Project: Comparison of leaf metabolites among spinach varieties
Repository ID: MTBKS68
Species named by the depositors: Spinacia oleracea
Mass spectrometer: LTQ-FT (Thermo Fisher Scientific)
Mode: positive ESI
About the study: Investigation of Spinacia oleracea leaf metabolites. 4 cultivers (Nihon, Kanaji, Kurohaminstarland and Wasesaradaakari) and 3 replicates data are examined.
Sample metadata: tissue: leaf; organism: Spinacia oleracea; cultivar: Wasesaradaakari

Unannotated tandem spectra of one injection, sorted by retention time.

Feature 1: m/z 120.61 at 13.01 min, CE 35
- 114.06 0.06
- 112.25 0.13
- 111.30 0.72
- 108.64 0.22
- 106.71 0.10
- 103.26 0.19
- 102.32 0.46
- 99.68 1.00
- 93.28 0.36
- 92.29 0.38
- 91.33 0.13
- 89.85 0.20
- 85.59 0.09
- 77.38 0.12
- 74.25 0.16
- 62.17 0.14

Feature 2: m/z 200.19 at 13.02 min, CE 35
- 183.26 1.00
- 182.28 0.19
- 132.22 0.08
- 131.20 0.07
- 129.29 0.74
- 128.27 0.69
- 115.25 0.40
- 114.21 0.45
- 97.29 0.03
- 90.29 0.06
- 89.24 0.10
- 73.33 0.13
- 72.28 0.19
- 60.34 0.08

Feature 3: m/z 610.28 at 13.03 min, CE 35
- 593.31 0.04
- 592.23 0.07
- 578.25 0.33
- 577.31 0.12
- 449.18 1.00
- 448.18 0.83
- 437.16 0.10
- 436.24 0.13
- 435.37 0.03
- 434.18 0.02
- 414.29 0.02
- 398.24 0.93
- 397.21 0.88
- 369.26 0.09
- 368.26 0.08
- 367.60 0.03
- 366.18 0.13
- 365.16 0.10
- 349.16 0.02
- 336.25 0.02
- 237.20 0.04
- 236.19 0.07
- 224.16 0.03
- 196.13 0.05
- 195.10 0.21
- 174.21 0.03

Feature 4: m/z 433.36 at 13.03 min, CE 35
- 424.10 0.04
- 415.01 0.04
- 396.21 0.05
- 389.18 0.22
- 314.21 0.03
- 286.10 0.03
- 199.22 1.00

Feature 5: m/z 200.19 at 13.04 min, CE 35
- 183.20 1.00
- 182.20 0.17
- 132.27 0.08
- 131.24 0.07
- 129.25 0.75
- 128.25 0.67
- 115.21 0.42
- 114.18 0.49
- 97.28 0.02
- 90.23 0.05
- 89.28 0.10
- 73.35 0.11
- 72.36 0.19
- 61.33 0.03
- 60.27 0.09

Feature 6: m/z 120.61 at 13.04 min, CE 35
- 120.62 0.04
- 111.25 1.00
- 108.61 0.22
- 105.10 0.02
- 104.23 0.05
- 103.18 0.05
- 102.31 0.13
- 100.48 0.06
- 99.70 0.53
- 93.35 0.08
- 92.19 0.43
- 82.17 0.03
- 80.26 0.03
- 77.39 0.08
- 76.28 0.06
- 74.62 0.09

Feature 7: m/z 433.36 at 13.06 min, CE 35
- 424.17 0.03
- 417.96 0.03
- 415.24 0.07
- 399.19 0.04
- 396.95 0.03
- 396.06 0.03
- 391.47 0.05
- 389.09 0.32
- 382.07 0.04
- 344.13 0.04
- 314.20 0.04
- 271.09 0.11
- 269.21 0.02
- 199.34 1.00
- 150.31 0.03
- 136.13 0.02

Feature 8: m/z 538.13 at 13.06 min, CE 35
- 520.15 0.10
- 409.04 0.63
- 334.01 1.00
- 317.21 0.06
- 306.06 0.16
- 231.08 0.08

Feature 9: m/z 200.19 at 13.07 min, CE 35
- 183.29 1.00
- 182.39 0.32
- 140.27 0.02
- 132.26 0.09
- 131.24 0.09
- 129.34 0.81
- 128.26 0.80
- 115.23 0.40
- 114.25 0.53
- 97.28 0.03
- 90.36 0.06
- 89.25 0.11
- 73.31 0.12
- 72.30 0.25
- 60.36 0.11

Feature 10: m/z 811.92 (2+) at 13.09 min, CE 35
- 1223.53 0.07
- 1222.55 0.04
- 1221.59 0.02
- 1167.61 0.04
- 1166.55 0.15
- 1165.54 0.10
- 1164.50 0.04
- 1067.55 0.04
- 1066.53 0.06
- 1065.61 0.03
- 995.46 0.03
- 802.54 0.04
- 794.44 0.08
- 793.72 0.05
- 789.57 0.03
- 788.86 0.21
- 738.34 0.03
- 737.45 1.00
- 736.78 0.44
- 728.57 0.08
- 723.39 0.16
- 722.41 0.03
- 681.85 0.03
- 680.94 0.46
- 680.17 0.27
- 666.93 0.13
- 666.18 0.06
- 456.19 0.02
- 308.17 0.02

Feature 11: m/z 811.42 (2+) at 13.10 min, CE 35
- 1223.44 0.02
- 1222.44 0.08
- 1221.52 0.02
- 1166.55 0.05
- 1165.50 0.15
- 1164.44 0.07
- 1066.38 0.07
- 1065.43 0.03
- 995.41 0.03
- 801.88 0.02
- 794.26 0.03
- 793.48 0.10
- 788.49 0.16
- 737.87 0.03
- 736.89 1.00
- 728.10 0.05
- 723.58 0.03
- 722.74 0.11
- 680.46 0.41
- 679.80 0.11
- 666.99 0.05
- 666.17 0.12

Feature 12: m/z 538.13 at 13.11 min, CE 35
- 520.13 0.12
- 409.04 0.60
- 333.98 1.00
- 317.17 0.06
- 306.05 0.13
- 231.15 0.08

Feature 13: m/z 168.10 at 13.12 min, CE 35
- 151.14 1.00

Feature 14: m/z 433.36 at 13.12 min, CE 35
- 423.65 0.15
- 415.99 0.06
- 415.00 0.16
- 410.72 0.04
- 410.04 0.07
- 409.11 0.03
- 399.29 0.16
- 397.03 0.05
- 390.11 0.04
- 389.15 1.00
- 384.38 0.05
- 382.36 0.05
- 381.32 0.05
- 366.08 0.06
- 362.44 0.03
- 356.87 0.08
- 343.83 0.09
- 332.86 0.06
- 321.25 0.03
- 320.11 0.04
- 317.06 0.03
- 316.08 0.04
- 314.23 0.09
- 308.07 0.05
- 294.15 0.08
- 279.99 0.03
- 271.11 0.27
- 253.18 0.04
- 229.34 0.06
- 228.66 0.04
- 227.11 0.06
- 214.08 0.04
- 209.37 0.06
- 199.28 0.05
- 174.18 0.04
- 150.21 0.07

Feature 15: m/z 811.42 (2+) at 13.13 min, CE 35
- 1223.41 0.04
- 1222.51 0.08
- 1221.56 0.04
- 1166.55 0.06
- 1165.56 0.18
- 1164.65 0.11
- 1067.50 0.03
- 1066.42 0.07
- 1065.44 0.03
- 995.44 0.03
- 994.32 0.02
- 802.16 0.03
- 794.55 0.03
- 793.66 0.12
- 788.40 0.25
- 737.51 0.34
- 736.73 1.00
- 728.02 0.08
- 722.94 0.23
- 680.98 0.18
- 680.21 0.58
- 666.86 0.05
- 666.17 0.12
- 538.31 0.02

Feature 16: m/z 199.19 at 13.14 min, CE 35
- 182.30 0.72
- 131.35 0.07
- 128.24 1.00
- 114.24 0.61
- 113.16 0.03
- 97.27 0.04
- 89.41 0.10
- 72.38 0.22
- 60.30 0.09

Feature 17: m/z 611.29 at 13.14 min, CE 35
- 594.28 0.04
- 593.24 0.02
- 582.22 0.02
- 579.34 0.35
- 578.20 0.09
- 562.39 0.03
- 450.19 1.00
- 449.23 0.66
- 448.29 0.24
- 438.20 0.09
- 437.16 0.09
- 436.34 0.05
- 415.29 0.02
- 406.30 0.03
- 399.18 0.78
- 398.22 0.62
- 397.13 0.31
- 370.23 0.08
- 369.42 0.07
- 368.18 0.07
- 367.22 0.11
- 366.25 0.09
- 365.28 0.08
- 237.30 0.03
- 236.27 0.07
- 225.26 0.03
- 197.19 0.03
- 196.14 0.08
- 195.10 0.12
- 174.16 0.02

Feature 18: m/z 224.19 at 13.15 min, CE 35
- 215.61 0.06
- 214.96 0.13
- 209.31 0.05
- 208.16 0.07
- 207.22 1.00
- 206.00 0.28
- 201.21 0.04
- 200.53 0.05
- 199.35 0.03
- 197.17 0.06
- 196.25 0.10
- 193.58 0.06
- 192.74 0.03
- 189.09 0.03
- 188.25 0.04
- 183.11 0.66
- 178.17 0.18
- 168.10 0.03
- 166.14 0.04
- 165.19 0.25
- 163.33 0.03
- 162.35 0.05
- 159.12 0.05
- 154.26 0.04
- 152.33 0.05
- 146.46 0.02
- 124.23 0.06
- 122.38 0.03
- 108.30 0.05
- 97.19 0.02

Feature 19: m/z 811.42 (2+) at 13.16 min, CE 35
- 1222.57 0.10
- 1221.57 0.05
- 1166.57 0.07
- 1165.47 0.19
- 1164.45 0.08
- 1066.50 0.06
- 1065.54 0.05
- 995.44 0.03
- 994.38 0.03
- 793.52 0.12
- 789.15 0.05
- 788.34 0.18
- 737.95 0.08
- 737.01 1.00
- 736.39 0.17
- 728.43 0.04
- 727.73 0.03
- 723.39 0.07
- 722.76 0.13
- 681.37 0.02
- 680.35 0.65
- 671.39 0.02
- 666.89 0.05
- 666.15 0.10
- 555.44 0.02

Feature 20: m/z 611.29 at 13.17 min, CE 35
- 594.31 0.06
- 593.17 0.05
- 585.40 0.02
- 579.38 0.42
- 578.57 0.07
- 552.74 0.03
- 450.22 1.00
- 449.18 0.65
- 448.14 0.22
- 438.12 0.11
- 437.11 0.10
- 436.18 0.04
- 435.12 0.04
- 418.29 0.02
- 399.23 0.75
- 398.26 0.62
- 397.28 0.37
- 382.17 0.03
- 370.34 0.08
- 369.24 0.07
- 368.34 0.04
- 367.19 0.11
- 366.14 0.06
- 365.11 0.04
- 356.09 0.02
- 348.22 0.03
- 237.20 0.05
- 236.12 0.05
- 197.25 0.03
- 196.12 0.08
- 195.13 0.16
- 193.26 0.02
- 174.14 0.03

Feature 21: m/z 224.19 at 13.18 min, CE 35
- 216.13 0.02
- 215.46 0.12
- 208.23 0.04
- 207.19 1.00
- 206.24 0.14
- 200.95 0.05
- 196.87 0.03
- 195.99 0.02
- 194.44 0.04
- 193.49 0.05
- 183.08 0.33
- 179.21 0.04
- 178.47 0.13
- 177.77 0.07
- 175.74 0.05
- 165.25 0.16
- 164.07 0.05
- 128.19 0.03
- 107.33 0.03
- 93.53 0.03

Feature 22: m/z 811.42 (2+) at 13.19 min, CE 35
- 1359.56 0.02
- 1223.68 0.02
- 1222.57 0.10
- 1221.44 0.05
- 1166.50 0.06
- 1165.51 0.18
- 1164.60 0.11
- 1066.43 0.07
- 1065.35 0.05
- 995.42 0.04
- 994.41 0.03
- 802.22 0.04
- 794.19 0.05
- 793.45 0.10
- 789.27 0.04
- 788.44 0.25
- 737.45 0.46
- 736.72 1.00
- 728.55 0.04
- 727.80 0.06
- 722.85 0.21
- 680.98 0.15
- 680.22 0.51
- 671.99 0.02
- 667.12 0.04
- 666.22 0.16
- 308.24 0.04

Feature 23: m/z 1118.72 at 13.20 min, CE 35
- 940.20 1.00

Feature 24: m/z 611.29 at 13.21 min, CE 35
- 594.27 0.06
- 593.26 0.07
- 583.49 0.02
- 579.29 0.39
- 578.54 0.12
- 577.48 0.03
- 566.04 0.03
- 561.31 0.03
- 450.14 1.00
- 449.18 0.76
- 448.16 0.24
- 438.21 0.17
- 437.12 0.08
- 435.92 0.06
- 399.29 0.91
- 398.22 0.75
- 397.17 0.35
- 370.29 0.14
- 369.29 0.04
- 368.15 0.08
- 367.10 0.08
- 366.11 0.10
- 365.17 0.07
- 350.39 0.03
- 338.31 0.03
- 337.17 0.05
- 290.21 0.03
- 237.26 0.04
- 236.29 0.06
- 214.98 0.03
- 197.21 0.06
- 196.16 0.12
- 195.15 0.14

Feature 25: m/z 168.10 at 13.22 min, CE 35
- 151.16 1.00

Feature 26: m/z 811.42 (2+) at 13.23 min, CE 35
- 1223.66 0.03
- 1222.59 0.06
- 1221.45 0.03
- 1166.66 0.04
- 1165.48 0.17
- 1164.34 0.04
- 1066.55 0.07
- 1065.50 0.05
- 995.44 0.03
- 802.06 0.02
- 793.71 0.12
- 788.50 0.20
- 737.81 0.06
- 736.96 1.00
- 736.30 0.11
- 728.03 0.05
- 723.65 0.04
- 722.82 0.09
- 681.40 0.03
- 680.36 0.53
- 671.55 0.02
- 666.95 0.03
- 666.18 0.11

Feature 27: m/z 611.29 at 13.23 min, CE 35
- 594.32 0.06
- 593.22 0.07
- 579.30 0.45
- 578.44 0.13
- 574.32 0.03
- 566.55 0.03
- 562.28 0.02
- 559.08 0.03
- 450.19 1.00
- 449.26 0.84
- 448.25 0.19
- 438.26 0.14
- 437.19 0.11
- 436.24 0.09
- 399.23 0.70
- 398.22 0.76
- 397.15 0.47
- 380.20 0.03
- 370.25 0.10
- 369.33 0.11
- 368.25 0.07
- 367.24 0.13
- 366.33 0.08
- 365.30 0.08
- 353.28 0.03
- 348.14 0.03
- 337.40 0.04
- 335.09 0.03
- 237.28 0.04
- 236.32 0.07
- 224.37 0.03
- 197.21 0.05
- 196.17 0.14
- 195.23 0.16
- 175.21 0.04
- 174.17 0.04

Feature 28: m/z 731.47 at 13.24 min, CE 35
- 721.39 0.12
- 720.41 0.08
- 719.62 0.18
- 718.13 0.08
- 716.13 0.07
- 712.47 0.22
- 710.98 0.09
- 709.64 0.44
- 707.60 0.08
- 705.60 0.07
- 703.66 0.12
- 702.31 0.14
- 695.00 0.16
- 693.99 0.24
- 693.18 1.00
- 690.24 0.11
- 688.85 0.09
- 687.68 0.20
- 678.68 0.10
- 674.28 0.12
- 667.56 0.18
- 661.64 0.42
- 659.66 0.14
- 653.54 0.12
- 648.24 0.07
- 643.34 0.13
- 615.08 0.07
- 607.29 0.08
- 604.50 0.18
- 587.37 0.09
- 577.46 0.10
- 566.12 0.08
- 558.20 0.19
- 549.12 0.10
- 359.31 0.13
- 229.26 0.33

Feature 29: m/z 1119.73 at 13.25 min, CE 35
- 1013.81 1.00
- 1012.77 0.53
- 1004.03 0.98

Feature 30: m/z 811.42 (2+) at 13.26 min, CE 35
- 1223.57 0.04
- 1222.57 0.08
- 1221.69 0.03
- 1166.45 0.06
- 1165.47 0.17
- 1164.47 0.08
- 1067.54 0.03
- 1066.49 0.06
- 1065.50 0.04
- 995.49 0.03
- 994.55 0.02
- 801.96 0.03
- 793.60 0.09
- 788.44 0.21
- 737.88 0.05
- 737.00 1.00
- 736.37 0.21
- 728.17 0.07
- 722.97 0.15
- 680.55 0.57
- 679.93 0.20
- 666.87 0.05
- 666.18 0.12
- 308.14 0.03
